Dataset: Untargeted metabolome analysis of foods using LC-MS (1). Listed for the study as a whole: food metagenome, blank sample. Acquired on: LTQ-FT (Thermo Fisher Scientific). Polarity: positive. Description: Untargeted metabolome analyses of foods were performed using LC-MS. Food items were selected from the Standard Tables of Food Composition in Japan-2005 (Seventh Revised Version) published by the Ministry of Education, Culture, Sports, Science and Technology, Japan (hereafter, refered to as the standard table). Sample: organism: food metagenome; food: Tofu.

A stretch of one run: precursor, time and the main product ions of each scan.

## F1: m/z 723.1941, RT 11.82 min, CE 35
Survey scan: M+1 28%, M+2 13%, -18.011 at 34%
mz,intensity
705.473,21
561.173,12
560.322,42
467.085,6
380.367,100
379.279,8
367.225,24
365.192,9
185.902,12

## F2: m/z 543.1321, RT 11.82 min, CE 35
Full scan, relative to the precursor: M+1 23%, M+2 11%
mz,intensity
381.219,100
363.097,13

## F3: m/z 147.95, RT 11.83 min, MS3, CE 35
mz,intensity
129.967,100
101.946,30

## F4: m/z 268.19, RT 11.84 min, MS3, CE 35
mz,intensity
252.100,6
213.126,4
212.049,100

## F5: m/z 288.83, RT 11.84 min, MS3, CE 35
mz,intensity
271.204,41
252.974,100
243.145,11
213.061,7
211.313,17
204.572,4
193.294,11
187.074,18
181.145,6
155.244,14
126.979,57

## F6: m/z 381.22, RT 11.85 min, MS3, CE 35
mz,intensity
219.391,100
215.942,55
201.202,31

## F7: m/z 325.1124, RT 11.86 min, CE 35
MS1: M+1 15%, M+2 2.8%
mz,intensity
307.052,9
288.910,100
288.253,16
271.042,28
269.252,4
268.192,5
258.757,14
253.047,8
162.889,17
144.884,9

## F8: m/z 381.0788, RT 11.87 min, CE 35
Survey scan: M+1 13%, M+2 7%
mz,intensity
218.941,87
201.059,100

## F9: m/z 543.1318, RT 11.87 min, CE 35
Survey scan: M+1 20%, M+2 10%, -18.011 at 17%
mz,intensity
381.128,100
363.170,23

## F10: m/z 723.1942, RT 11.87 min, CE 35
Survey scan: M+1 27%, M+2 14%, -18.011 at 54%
mz,intensity
676.942,100
561.210,60
522.111,67
422.174,18
381.209,71
218.916,35

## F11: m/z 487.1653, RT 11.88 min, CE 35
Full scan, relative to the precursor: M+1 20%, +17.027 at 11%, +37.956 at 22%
mz,intensity
324.894,100
288.977,28
162.847,8

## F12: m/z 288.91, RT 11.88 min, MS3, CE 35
mz,intensity
271.060,100
261.002,4
259.110,6
253.120,45
242.862,11
224.994,6
222.937,6
211.274,8
207.193,4
162.789,9
153.232,4
145.074,10
126.923,12
116.761,19

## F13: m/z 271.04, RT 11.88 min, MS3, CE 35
mz,intensity
253.057,100
241.093,66
235.144,25
224.839,13
223.087,5
213.047,37
207.116,20
204.610,10
195.107,13
193.138,44
181.146,7
179.120,7
165.037,4
162.923,17
144.945,14
137.178,10
127.036,25
97.028,9

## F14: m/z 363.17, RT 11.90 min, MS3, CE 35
mz,intensity
347.315,27
148.889,100

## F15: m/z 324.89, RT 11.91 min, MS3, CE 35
mz,intensity
289.257,61
270.872,59
253.218,92
241.199,100

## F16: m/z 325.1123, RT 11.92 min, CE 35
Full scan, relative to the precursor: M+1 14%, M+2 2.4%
mz,intensity
306.957,7
288.799,100
271.064,23
258.764,13
252.879,6
144.892,9

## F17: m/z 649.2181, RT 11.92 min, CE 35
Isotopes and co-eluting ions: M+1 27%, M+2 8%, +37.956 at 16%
mz,intensity
613.217,11
487.075,24
486.445,60
479.408,23
468.957,14
450.443,15
325.013,100
253.027,16

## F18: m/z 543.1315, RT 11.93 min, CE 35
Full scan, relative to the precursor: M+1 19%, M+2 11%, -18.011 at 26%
mz,intensity
381.122,100
363.049,24

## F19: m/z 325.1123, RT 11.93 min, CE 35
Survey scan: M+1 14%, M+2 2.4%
mz,intensity
308.106,9
289.933,100
272.005,15
270.333,8
269.215,72
268.222,15
253.952,5
164.041,8
162.993,10
144.842,4

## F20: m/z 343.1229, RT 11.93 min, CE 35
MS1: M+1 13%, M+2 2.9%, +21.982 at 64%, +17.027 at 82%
mz,intensity
326.076,10
324.965,100
289.905,27
288.856,7

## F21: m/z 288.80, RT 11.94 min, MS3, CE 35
mz,intensity
271.065,100
261.074,9
253.027,74
243.000,15
241.225,18
222.842,17
217.410,28
212.784,6
210.937,10
207.149,18
204.869,5
199.089,17
183.304,6
169.069,8
162.918,8
155.027,18
126.965,9
122.974,10
97.094,5

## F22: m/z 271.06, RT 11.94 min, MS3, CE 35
mz,intensity
252.993,87
241.166,100
235.133,37
224.850,7
222.991,6
212.988,6
207.326,16
201.747,10
180.990,25
153.059,5
145.015,16
136.945,5
126.989,13
111.223,4
109.219,5
96.932,12

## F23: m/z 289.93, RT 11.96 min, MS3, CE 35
mz,intensity
271.927,100
253.890,27
242.021,13
195.108,16
146.057,27
116.840,10

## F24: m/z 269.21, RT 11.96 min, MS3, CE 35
mz,intensity
253.117,10
214.274,11
213.171,100
212.192,31

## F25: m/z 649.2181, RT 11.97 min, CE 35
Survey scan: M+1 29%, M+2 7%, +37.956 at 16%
mz,intensity
543.065,24
486.988,18
401.802,10
348.973,24
324.868,100
288.735,20
271.103,22
228.839,12
206.806,7

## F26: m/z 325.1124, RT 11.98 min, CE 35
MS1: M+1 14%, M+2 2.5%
mz,intensity
307.998,7
290.015,94
289.210,14
271.939,30
270.284,14
269.224,100
268.180,20
259.942,11
259.247,6
224.099,4
211.984,4
163.978,9
162.869,11
145.940,6
145.027,9
127.907,5

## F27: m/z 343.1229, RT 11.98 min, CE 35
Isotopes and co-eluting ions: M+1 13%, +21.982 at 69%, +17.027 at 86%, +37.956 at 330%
mz,intensity
325.995,60
324.923,100
308.320,4
289.775,25
288.703,9
259.856,5
181.044,5
175.061,7
162.888,5

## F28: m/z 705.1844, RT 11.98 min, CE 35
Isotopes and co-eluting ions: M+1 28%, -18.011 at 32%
mz,intensity
543.230,100
525.248,24
381.133,7
363.248,5

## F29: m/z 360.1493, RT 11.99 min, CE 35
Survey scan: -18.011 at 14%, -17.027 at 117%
mz,intensity
342.939,86
342.233,23
324.924,100
324.306,39
306.927,9
288.781,13
276.778,6
258.928,5
198.073,5
179.971,4

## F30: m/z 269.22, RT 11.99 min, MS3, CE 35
mz,intensity
253.196,7
213.187,100
211.921,25

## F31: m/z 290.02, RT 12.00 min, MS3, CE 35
mz,intensity
272.221,100
253.834,34
178.041,21
135.786,23

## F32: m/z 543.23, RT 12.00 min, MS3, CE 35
mz,intensity
524.984,5
381.160,100
380.548,4
363.244,10

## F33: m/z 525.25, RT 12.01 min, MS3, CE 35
mz,intensity
363.114,100

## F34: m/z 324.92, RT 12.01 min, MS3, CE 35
mz,intensity
204.822,83
163.013,100

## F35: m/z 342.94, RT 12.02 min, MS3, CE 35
mz,intensity
271.047,100

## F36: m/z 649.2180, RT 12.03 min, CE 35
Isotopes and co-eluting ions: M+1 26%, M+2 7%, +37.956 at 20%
mz,intensity
612.830,18
577.452,19
526.198,52
487.209,100
324.987,47

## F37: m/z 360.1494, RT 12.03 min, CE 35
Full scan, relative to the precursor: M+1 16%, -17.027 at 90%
mz,intensity
342.842,70
342.139,10
324.966,100
324.218,26
306.920,12
288.834,20
179.957,7

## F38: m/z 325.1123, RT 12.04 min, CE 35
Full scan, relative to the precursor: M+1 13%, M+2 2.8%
mz,intensity
308.183,5
289.837,90
288.845,8
271.731,14
270.159,18
269.240,100
268.146,25
259.979,8
259.160,4
254.294,5
163.903,13
162.807,8
145.967,9
144.950,8

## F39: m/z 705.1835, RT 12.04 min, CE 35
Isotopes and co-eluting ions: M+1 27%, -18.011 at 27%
mz,intensity
543.176,100
525.305,26
381.123,5

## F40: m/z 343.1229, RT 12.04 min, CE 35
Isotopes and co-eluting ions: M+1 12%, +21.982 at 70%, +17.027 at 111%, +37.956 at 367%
mz,intensity
325.314,100
296.197,86
262.982,31
245.218,26
227.046,13

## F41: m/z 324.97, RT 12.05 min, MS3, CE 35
mz,intensity
288.875,100
270.972,29
162.570,32
144.913,31
96.945,29

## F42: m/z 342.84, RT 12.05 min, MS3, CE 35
mz,intensity
215.022,34
209.000,100

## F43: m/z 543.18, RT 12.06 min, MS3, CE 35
mz,intensity
381.172,100
363.081,10

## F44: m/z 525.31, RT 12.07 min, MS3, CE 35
mz,intensity
363.132,100
268.892,5

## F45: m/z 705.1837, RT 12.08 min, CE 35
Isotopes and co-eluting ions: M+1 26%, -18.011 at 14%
mz,intensity
543.277,100
533.567,7
525.156,23
381.181,8
362.879,7

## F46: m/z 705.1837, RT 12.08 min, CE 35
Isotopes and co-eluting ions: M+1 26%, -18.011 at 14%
mz,intensity
545.228,71
544.205,100
543.203,23
527.302,18
526.298,30
525.386,7
382.221,8
381.271,5
365.032,6
363.119,7

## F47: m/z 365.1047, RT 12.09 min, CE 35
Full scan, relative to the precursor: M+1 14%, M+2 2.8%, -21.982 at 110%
mz,intensity
203.075,100
185.042,62

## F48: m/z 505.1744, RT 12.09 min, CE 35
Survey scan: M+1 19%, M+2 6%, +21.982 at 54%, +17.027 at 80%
mz,intensity
487.953,7
486.792,64
468.951,13
467.149,8
342.902,29
326.151,12
324.932,100
289.255,13
246.194,7
163.066,12
162.113,53

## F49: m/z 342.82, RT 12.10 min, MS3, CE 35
mz,intensity
162.747,100

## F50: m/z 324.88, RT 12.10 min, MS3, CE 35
mz,intensity
306.951,79
289.125,54
258.530,100

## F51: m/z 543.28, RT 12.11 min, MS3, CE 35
mz,intensity
393.495,5
381.090,100
363.100,17
